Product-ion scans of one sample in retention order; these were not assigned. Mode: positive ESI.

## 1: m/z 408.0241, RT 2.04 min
Mass	Height [%]
90.9472	14
145.9679	9
161.9612	21
162.9682	11
179.9711	25
180.9720	12
190.9636	31
207.9662	100
217.9856	8
225.9789	39
250.0092	9
290.9825	19
290.9866	17
291.0002	17
307.9823	79
308.9911	54
309.9962	8
325.9922	49

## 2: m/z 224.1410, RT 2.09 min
Mass	Height [%]
77.0384	14
91.0538	41
92.0589	12
93.0691	32
110.0634	17
119.0480	17
121.0649	52
122.0672	12
140.0342	35
153.1136	12
162.0511	24
165.0537	100
165.0753	16
176.0720	29
177.0707	17
190.0437	14
204.0682	46
222.0922	17

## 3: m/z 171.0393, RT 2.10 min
Mass	Height [%]
83.0149	13
85.0751	14
97.0293	66
97.0487	16
97.9496	4
110.0624	12
111.0620	11
125.0237	34
128.0508	14
146.9060	5
153.0374	100
153.0757	12
153.1003	27
154.0240	49
154.0983	15
165.0653	13

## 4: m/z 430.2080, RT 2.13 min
Mass	Height [%]
84.0457	10
92.0485	10
120.0461	8
121.0755	5
130.0476	7
136.0602	11
137.0710	37
138.0729	7
147.0889	5
147.0961	5
153.0386	10
203.0813	14
248.1010	10
249.0893	12
266.1133	100
266.1395	12
267.1195	18
348.0688	9

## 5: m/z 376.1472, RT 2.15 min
Mass	Height [%]
130.0546	23
131.0616	23
141.0403	30
142.0494	19
143.0481	24
156.0551	42
158.0691	44
184.0501	83
185.0593	49
203.0928	17
225.0889	18
230.0569	49
247.0826	100
313.0811	17
332.1371	42
359.0903	20
359.1025	22
360.1045	19

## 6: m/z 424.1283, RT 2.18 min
Mass	Height [%]
114.0003	17
156.0098	28
174.0222	7
186.0202	8
192.0327	68
193.0336	8
214.0166	22
232.0291	9
259.0383	75
260.0225	24
260.0370	12
277.0488	34
278.0368	11
295.0591	100
296.0644	12
297.0583	10
349.0702	40
361.0719	10

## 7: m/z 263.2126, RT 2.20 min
Mass	Height [%]
86.0961	100
87.0996	10
132.0713	6
132.1015	87
132.1179	14
133.0265	5
133.1059	11
136.9553	9
141.0977	4
153.9583	5
159.9675	8
162.0913	4
168.0564	4
171.0784	4
176.9850	13
177.9980	6
178.9845	4
186.9931	7

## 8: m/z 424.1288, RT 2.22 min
Mass	Height [%]
84.0443	8
114.0016	11
156.0108	18
162.0223	6
186.0233	10
192.0330	64
214.0166	26
232.0298	6
259.0377	56
260.0228	32
277.0493	37
278.0332	12
295.0593	100
296.0639	7
297.0594	6
349.0690	40
350.0729	8
361.0701	6

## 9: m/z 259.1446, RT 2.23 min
Mass	Height [%]
84.0449	5
84.0808	50
85.0850	5
114.0538	6
168.1015	6
195.1131	29
213.1232	100
214.1257	14

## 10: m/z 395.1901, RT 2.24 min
Mass	Height [%]
104.0739	12
106.0667	16
130.0548	15
194.0808	14
196.0633	14
204.0847	17
208.0612	21
216.0864	26
228.0855	22
245.1147	12
311.1243	57
312.1243	13
323.1241	14
359.1451	100
359.1659	20
360.1469	21
377.1587	37
379.1565	14

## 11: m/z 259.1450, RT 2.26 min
Mass	Height [%]
84.0806	57
85.0844	4
114.0554	6
168.1016	6
195.1132	34
213.1238	100
214.1257	13

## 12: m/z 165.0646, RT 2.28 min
Mass	Height [%]
77.0382	6
80.0460	5
91.0538	34
91.0629	6
93.0698	5
94.0456	7
95.0490	87
103.0558	8
103.0721	4
107.0480	5
107.0598	11
109.0657	9
110.0689	5
119.0484	50
120.0485	7
123.0441	100
147.0458	21
156.0732	5

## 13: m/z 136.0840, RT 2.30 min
Mass	Height [%]
91.0542	100
92.0565	9
94.0415	4
107.0489	24
118.0647	5
119.0501	27

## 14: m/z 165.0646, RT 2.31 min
Mass	Height [%]
91.0544	26
95.0494	89
96.0604	5
103.0539	6
103.0667	4
119.0495	67
120.0520	10
121.0639	5
123.0437	100
124.0491	7
147.0461	8

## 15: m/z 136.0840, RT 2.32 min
Mass	Height [%]
91.0542	100
92.0582	8
107.0491	20
118.0665	5
119.0497	19

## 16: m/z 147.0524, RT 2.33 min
Mass	Height [%]
75.0268	6
84.0461	6
84.0741	5
89.0369	6
90.0451	7
91.0535	90
92.0600	17
103.0504	5
103.0581	5
106.9815	6
107.0512	5
119.0259	5
119.0501	100
125.9581	5
138.9529	5

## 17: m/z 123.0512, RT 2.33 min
Mass	Height [%]
77.0376	8
81.0365	7
92.0594	5
95.0497	100
96.0522	12
103.0497	10
108.0195	4
113.0422	4

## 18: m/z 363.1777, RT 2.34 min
Mass	Height [%]
91.0538	14
95.0483	6
119.0495	18
123.0433	25
136.0759	62
137.0777	5
147.0439	12
165.0545	63
182.0813	100
183.0846	9

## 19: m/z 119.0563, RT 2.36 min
Mass	Height [%]
89.0398	9
90.0407	9
91.0542	100
91.0692	20
92.0565	10
93.0683	11
102.0659	14
103.0526	26
103.0641	43
117.0550	13

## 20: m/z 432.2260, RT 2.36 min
Mass	Height [%]
84.0443	4
91.0526	5
104.0504	9
121.0756	45
130.0493	4
187.0870	5
232.1091	33
232.1307	7
233.0926	8
250.1193	100
250.1575	5
251.1229	17

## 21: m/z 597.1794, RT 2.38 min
Mass	Height [%]
112.9738	7
136.0744	19
182.0812	17
199.9617	8
208.0028	12
223.9987	7
248.0187	12
254.0112	20
359.0573	9
371.0735	11
372.0763	20
373.0797	8
414.0499	8
417.0706	100
418.0841	10
419.0788	10
465.0646	10
468.2301	11

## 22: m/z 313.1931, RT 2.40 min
Mass	Height [%]
86.0975	14
91.0524	26
95.0469	6
107.0499	6
119.0503	28
123.0430	32
132.1036	21
136.0764	74
137.0816	5
147.0375	13
147.0461	15
147.0492	10
165.0546	79
165.0750	5
166.0583	8
182.0818	100
183.0889	8
184.0892	5

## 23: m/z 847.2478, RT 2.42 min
Mass	Height [%]
182.0820	13
192.0321	9
259.0406	22
277.0482	10
278.0351	6
295.0587	25
296.0568	4
349.0707	5
351.0527	4
424.1019	100
425.1071	18
426.0903	8

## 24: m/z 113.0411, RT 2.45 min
Mass	Height [%]
96.0080	100
97.0095	5

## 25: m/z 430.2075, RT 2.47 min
Mass	Height [%]
84.0439	21
94.0656	20
121.0765	76
122.0581	19
136.0613	46
137.0720	34
187.0828	31
199.1225	42
232.1106	47
250.1199	100
266.1181	25
266.1372	30
274.0938	29
346.1376	32
347.1363	37
376.1505	43
394.1589	62
412.1788	26

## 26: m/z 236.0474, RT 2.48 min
Mass	Height [%]
77.0330	15
78.9995	22
81.0310	13
91.0541	25
94.0640	35
106.9944	37
115.0826	15
125.0010	38
125.0116	33
128.0482	32
135.9459	16
146.0594	100
148.0642	13
158.9744	14
169.0000	14
175.0091	22
177.9885	20
192.0640	35

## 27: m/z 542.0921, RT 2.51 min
Mass	Height [%]
202.9648	30
241.0052	21
242.9794	21
243.9733	29
256.9849	100
257.0185	26
257.9979	20
285.9873	28
298.0052	21
318.8484	22
334.0131	43
348.1262	34
358.0066	22
370.0114	23
428.0210	52
428.0353	32
430.0275	30
431.0541	25

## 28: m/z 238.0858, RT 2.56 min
Mass	Height [%]
82.0623	29
108.0457	73
110.0599	21
125.0081	17
130.0698	16
144.0846	17
146.0556	39
146.0741	17
146.9765	21
158.9761	27
164.9915	17
178.9927	17
192.0638	98
194.1235	19
203.0998	17
219.0591	18
220.0635	100
236.2097	18

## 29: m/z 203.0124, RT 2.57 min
Mass	Height [%]
84.0433	19
84.0952	23
84.9588	56
88.9705	19
115.9447	24
118.0359	27
118.9441	19
120.9560	24
122.0308	27
130.9705	19
133.9427	18
136.9530	100
137.1023	30
149.9984	24
159.9680	22
163.9736	19
176.0678	33
176.9729	19

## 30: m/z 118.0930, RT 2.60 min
Mass	Height [%]
70.9056	20
84.9368	67
96.0109	90
98.0496	100
102.0319	70
103.0675	90

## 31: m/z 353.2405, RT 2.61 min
Mass	Height [%]
104.0522	78
120.0536	41
120.0854	47
121.0781	74
179.9730	42
182.9135	39
187.0932	62
202.0453	42
209.1657	80
217.9865	43
228.9077	38
233.0325	41
237.0316	42
250.8740	41
253.9457	42
310.1073	42
335.2122	100
336.1884	71

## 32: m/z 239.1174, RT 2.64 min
Mass	Height [%]
84.0445	49
85.0457	6
102.0536	5
109.0534	4
110.0603	100
111.0630	6
130.0502	22
175.0841	4
176.0713	7
221.0935	8
221.0967	6
222.0742	37
223.0815	6

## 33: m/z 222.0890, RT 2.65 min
Mass	Height [%]
86.0692	19
91.0541	33
91.0663	19
93.0698	17
101.0232	14
108.0453	30
108.0561	16
116.0651	13
121.0629	20
135.0475	31
136.9543	18
148.0623	12
165.0542	100
175.0861	16
176.0739	15
194.0851	13
199.9942	13
205.0987	12

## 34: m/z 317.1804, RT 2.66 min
Mass	Height [%]
84.0980	10
117.9727	11
144.0837	16
145.0681	11
156.0771	10
159.0883	11
169.0720	12
171.0943	100
172.0998	57
173.1050	22
188.1183	25
188.9315	15
254.1556	10
271.1317	12
272.1393	16
273.1405	14
297.0044	13
299.1452	10

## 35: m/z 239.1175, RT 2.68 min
Mass	Height [%]
84.0448	50
108.0446	8
110.0603	100
111.0630	7
130.0500	28
175.0867	6
176.0697	6
222.0763	51
223.0784	8

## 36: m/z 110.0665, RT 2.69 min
Mass	Height [%]
81.0531	96
81.9666	25
87.0033	92
92.0492	83
93.0580	100
94.0381	96
94.0619	100

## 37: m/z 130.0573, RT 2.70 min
Mass	Height [%]
71.9276	6
84.0440	100
84.0573	25
84.0924	21
85.9826	10
86.0962	57
110.0399	27
110.0560	19
122.9236	6

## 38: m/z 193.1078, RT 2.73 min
Mass	Height [%]
70.9571	6
84.0448	30
85.0539	13
90.0219	10
90.0771	12
103.0659	7
107.0100	6
107.0481	42
115.0858	7
119.0476	11
119.9496	12
121.0553	9
124.9979	11
135.0438	100
136.0450	11
138.0683	10
145.0472	11
149.9853	8

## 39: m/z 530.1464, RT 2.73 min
Mass	Height [%]
110.0611	53
130.0489	46
220.0251	83
239.1035	100
266.0009	56
280.0169	46
294.0307	45
400.0883	46
422.0613	70
422.0759	38
440.1045	88
442.0595	58
443.0762	34
461.0880	88
486.1080	42
486.1301	80
512.1140	38
513.0923	37

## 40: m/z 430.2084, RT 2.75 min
Mass	Height [%]
84.0483	21
136.0604	37
136.0727	18
137.0728	16
175.0901	23
187.1018	26
226.0931	18
249.0890	13
250.1133	18
266.1162	100
328.1241	21
346.1396	15
347.1544	20
348.0618	26
348.0750	16
376.1476	26
394.1700	44
412.1754	16

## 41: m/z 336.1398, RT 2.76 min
Mass	Height [%]
107.0512	35
116.0436	30
117.0592	35
118.0400	28
130.0504	37
145.0507	44
145.0619	24
146.0608	100
147.0322	27
162.0545	76
162.0709	33
190.0477	67
191.0558	25
207.0757	51
226.9755	28
227.0793	32
228.1047	37
275.1063	27

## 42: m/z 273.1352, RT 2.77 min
Mass	Height [%]
85.0271	29
97.0291	32
129.0696	24
134.0401	23
148.9746	21
152.0773	23
155.0613	22
155.0861	20
166.1330	20
168.0742	36
170.0820	83
174.9900	32
176.9858	77
188.9899	21
195.0182	25
214.0696	100
229.1255	21
258.0581	24

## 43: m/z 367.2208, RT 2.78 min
Mass	Height [%]
84.0784	100
84.0910	32
98.9840	32
106.9752	37
108.0784	36
129.1040	45
130.0489	62
133.0406	35
151.0596	32
178.0866	36
201.0499	33
203.0889	35
211.0452	39
239.0959	37
255.1376	36
263.0421	32
292.0182	35
350.1669	42

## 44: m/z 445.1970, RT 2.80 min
Mass	Height [%]
101.0047	22
131.0491	38
147.0619	23
149.0232	19
155.0804	18
162.0554	42
164.0265	23
164.0696	24
180.0819	18
183.0895	22
190.0057	20
210.0900	20
238.1238	100
253.1035	30
255.1151	32
290.0648	20
316.1344	19
319.1601	21

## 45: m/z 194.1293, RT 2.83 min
Mass	Height [%]
77.0384	11
89.0369	14
107.0518	61
108.0513	10
110.0705	17
129.0209	13
135.0345	15
135.0477	100
137.0503	15
137.0844	15
148.0269	12
152.1131	11
163.0379	11
164.9787	15
169.9450	11
176.9831	15
179.1873	14
191.9689	14

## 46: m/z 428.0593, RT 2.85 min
Mass	Height [%]
84.0573	17
85.0271	15
128.0265	20
129.0540	16
130.0515	21
136.0625	100
151.9923	16
162.1341	15
186.0155	14
202.0148	14
208.0462	21
266.1108	41
276.8568	15
346.1377	46
348.0641	35
382.1483	29
390.9323	14
394.1606	42

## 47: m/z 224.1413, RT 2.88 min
Mass	Height [%]
91.0543	64
93.0710	57
95.0846	11
119.0485	20
120.0385	10
121.0648	68
128.0941	12
134.0667	11
143.0354	12
143.0500	12
148.0679	10
152.0716	14
162.0620	10
165.0562	100
166.0521	12
178.1254	11
203.1587	11
204.9496	11

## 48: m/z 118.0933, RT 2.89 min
Mass	Height [%]
72.9477	91
88.9301	46
89.0239	17
90.9480	69
105.0365	100
114.9036	23
115.1006	31

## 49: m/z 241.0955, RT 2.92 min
Mass	Height [%]
80.9442	52
84.0447	73
86.0663	45
95.0205	45
100.0393	52
105.0664	40
125.0715	48
126.0750	42
130.9705	50
147.1213	48
159.9698	100
172.0267	47
174.0788	45
184.0747	42
188.9289	44
206.9312	44
213.9259	53
237.9729	66

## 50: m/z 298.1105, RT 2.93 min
Mass	Height [%]
95.0443	14
95.0543	28
119.0491	33
123.0436	43
135.0665	43
136.0789	15
146.0588	54
174.0121	14
192.0453	18
192.0685	40
229.0212	16
234.0642	22
234.0818	21
252.0862	100
253.0830	19
255.0814	14
282.1416	17
288.0607	15

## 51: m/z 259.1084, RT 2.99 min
Mass	Height [%]
84.0438	100
102.0598	19
114.0917	83
129.0700	20
130.0495	95
131.0459	16
131.1187	63
132.1213	17
138.0922	41
141.9571	24
148.0599	86
148.9923	19
155.1180	24
159.9679	22
176.9840	63
185.9874	32
197.1289	64
243.1337	44

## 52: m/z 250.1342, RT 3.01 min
Mass	Height [%]
81.0599	14
84.0436	20
101.0247	21
102.0520	13
122.0257	14
132.0283	58
138.0535	33
158.0858	12
181.9850	12
184.0643	15
184.0994	37
194.0766	12
202.1079	100
203.1151	23
204.0434	14
205.9876	13
208.9731	14
228.9888	12

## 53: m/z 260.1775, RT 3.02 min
Mass	Height [%]
84.0456	54
84.9593	18
96.0444	18
114.0905	90
114.1031	29
115.0948	15
130.0511	34
131.1174	75
132.1216	18
138.0907	44
155.1156	51
155.1265	26
159.9685	36
176.9844	44
185.9860	16
197.1280	100
219.0197	14
243.1328	70

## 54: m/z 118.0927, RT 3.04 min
Mass	Height [%]
82.9773	19
96.0529	100

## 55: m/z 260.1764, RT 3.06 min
Mass	Height [%]
84.0438	18
84.0511	13
114.0920	100
114.1096	14
115.0956	11
131.1172	48
132.1226	9
136.9564	14
138.0919	23
155.1189	18
158.9741	17
159.9678	11
159.9713	13
176.9848	30
197.1271	79
198.1274	10
242.1435	10
243.1371	35

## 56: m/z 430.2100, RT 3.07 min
Mass	Height [%]
104.0499	6
121.0762	45
122.0807	5
130.0506	9
136.0616	7
137.0705	15
186.1024	7
187.0837	7
203.0786	5
232.1087	30
233.1102	4
250.1192	100
250.1420	7
251.1193	13
266.1128	29
267.1139	5

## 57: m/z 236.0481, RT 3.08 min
Mass	Height [%]
95.0473	11
106.9894	12
113.9686	12
118.0884	19
124.0395	12
125.0015	23
125.0235	12
135.9486	11
135.9629	12
136.9500	11
136.9733	12
142.9988	11
146.0598	92
149.0015	20
153.0019	29
167.0537	11
176.9844	100
190.9945	13

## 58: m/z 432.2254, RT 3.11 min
Mass	Height [%]
84.0439	5
104.0497	4
121.0761	41
130.0503	5
186.1025	6
187.0867	7
232.1078	26
233.0911	6
250.1187	100
251.1220	12
266.1139	7
430.1841	8

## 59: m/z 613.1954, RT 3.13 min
Mass	Height [%]
130.0513	11
131.0460	14
162.0216	7
177.0322	40
178.0363	10
179.0474	15
231.0435	100
231.0637	7
231.0874	7
232.0410	7
235.0185	26
265.0269	13
265.0304	10
355.0741	36
356.0824	7
484.1179	52
485.1188	20
595.1483	7

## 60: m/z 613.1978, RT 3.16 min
Mass	Height [%]
131.0441	12
155.0818	9
177.0332	79
179.0495	22
185.0381	15
199.0715	23
231.0423	100
232.0476	9
235.0208	31
265.0304	20
288.0631	14
355.0752	40
409.0863	7
484.1187	67
485.1163	18
486.1160	13
538.1188	13
595.1404	9

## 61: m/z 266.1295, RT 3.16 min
Mass	Height [%]
84.0439	71
92.0497	63
93.0595	6
109.0758	11
120.0440	44
121.0521	47
130.0491	33
130.0644	20
137.0712	100
137.0874	14
138.0759	11
147.0907	22
175.0861	70
176.0897	8
203.0817	44
204.0852	18
248.1016	15
249.0893	9

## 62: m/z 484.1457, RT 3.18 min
Mass	Height [%]
107.0718	34
177.0320	42
180.0880	34
181.9850	42
202.0888	33
207.0038	41
225.0171	34
231.0464	100
232.0813	67
232.0941	39
291.8273	35
319.0261	36
321.0532	74
322.0381	35
355.0706	81
433.1703	34
434.9946	40
468.1128	47

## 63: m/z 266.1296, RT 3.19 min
Mass	Height [%]
84.0443	68
92.0488	50
109.0780	15
120.0445	40
121.0510	20
130.0499	38
130.0651	8
131.0600	6
137.0711	100
138.0726	7
147.0912	22
175.0860	70
176.0910	13
202.0970	8
203.0817	38
204.0838	7
248.1012	12
249.0925	9

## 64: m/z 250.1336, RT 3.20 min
Mass	Height [%]
89.0427	10
92.0485	16
120.9492	10
121.0759	100
129.0652	18
131.0650	16
146.0445	11
148.9933	10
156.1019	11
159.0902	14
163.9833	10
175.0849	55
185.0662	16
187.0893	18
232.1052	43
233.0876	26
233.1037	15
248.1003	14

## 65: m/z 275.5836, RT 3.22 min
Mass	Height [%]
124.0532	6
130.9723	6
148.9906	17
151.9602	6
153.9557	11
158.9737	7
174.9879	9
176.9855	100
177.0015	19
178.9968	8
194.9972	43
195.0148	10
201.9930	7
202.9988	25
203.0191	8
230.0429	11
232.1430	6
236.0323	19

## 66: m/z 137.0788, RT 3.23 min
Mass	Height [%]
72.9386	9
92.0504	100
105.0397	13
108.0673	10
120.0449	28
121.0469	18
121.0548	28

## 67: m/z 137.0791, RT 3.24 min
Mass	Height [%]
79.8927	5
81.0530	24
92.0496	100
92.0580	21
93.0568	69
107.0480	19
108.0704	13
120.0451	98
120.0620	22
121.0503	24
133.0212	22
133.0742	19

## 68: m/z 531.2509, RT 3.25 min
Mass	Height [%]
84.0440	5
130.0495	4
137.0707	21
175.0862	13
203.0811	13
248.1023	7
249.0876	5
266.1133	100
267.1164	14

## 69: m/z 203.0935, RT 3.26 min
Mass	Height [%]
92.0472	100
115.9604	50
118.9424	44
119.0619	75
130.0619	47
131.0618	52
131.0721	27
132.0685	44
132.9859	28
135.0505	29
142.0466	28
147.0526	28
147.0926	74
148.0549	27
157.0692	57
157.0731	85
176.9857	48
185.1042	45

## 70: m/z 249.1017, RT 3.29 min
Mass	Height [%]
92.0499	36
100.0775	15
121.0753	100
121.0907	18
129.0667	88
131.0594	48
145.0780	35
148.0362	16
165.0672	15
174.1024	40
175.0871	87
175.1155	27
187.0839	23
188.0914	18
203.0790	31
205.1007	37
233.0925	17
233.1089	18

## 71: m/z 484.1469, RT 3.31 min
Mass	Height [%]
136.0611	27
147.9692	19
159.0921	19
164.9807	22
182.8845	21
194.8686	19
249.0298	23
252.1802	19
260.0193	25
262.9005	19
266.1102	100
266.1306	29
322.0436	19
348.0247	24
355.0779	30
410.9996	19
435.8986	21
436.9684	35

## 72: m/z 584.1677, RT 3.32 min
Mass	Height [%]
122.0596	21
127.9780	27
192.0302	30
196.0023	30
222.9756	27
225.9872	23
233.0595	30
240.0769	21
256.0350	32
266.1115	100
282.0402	30
290.0309	34
338.0410	41
403.0696	55
404.0781	25
449.0714	76
450.0651	26
526.6186	23

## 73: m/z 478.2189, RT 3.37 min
Mass	Height [%]
83.0568	17
84.0432	15
92.0594	13
121.0738	12
144.0790	17
175.0963	22
203.0823	23
222.1102	17
247.0384	16
266.1080	100
266.1256	21
266.1386	29
290.1169	13
314.1071	19
317.1368	14
361.0585	16
383.3540	13
416.0956	14

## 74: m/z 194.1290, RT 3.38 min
Mass	Height [%]
92.8985	17
102.9711	10
105.9374	12
107.0495	26
107.0591	12
108.9539	13
109.9773	9
125.0013	16
130.9828	6
134.0401	10
135.0463	100
136.0485	10
136.1003	14
138.0629	27
147.0322	11
166.8144	12
186.9918	12
194.1277	9
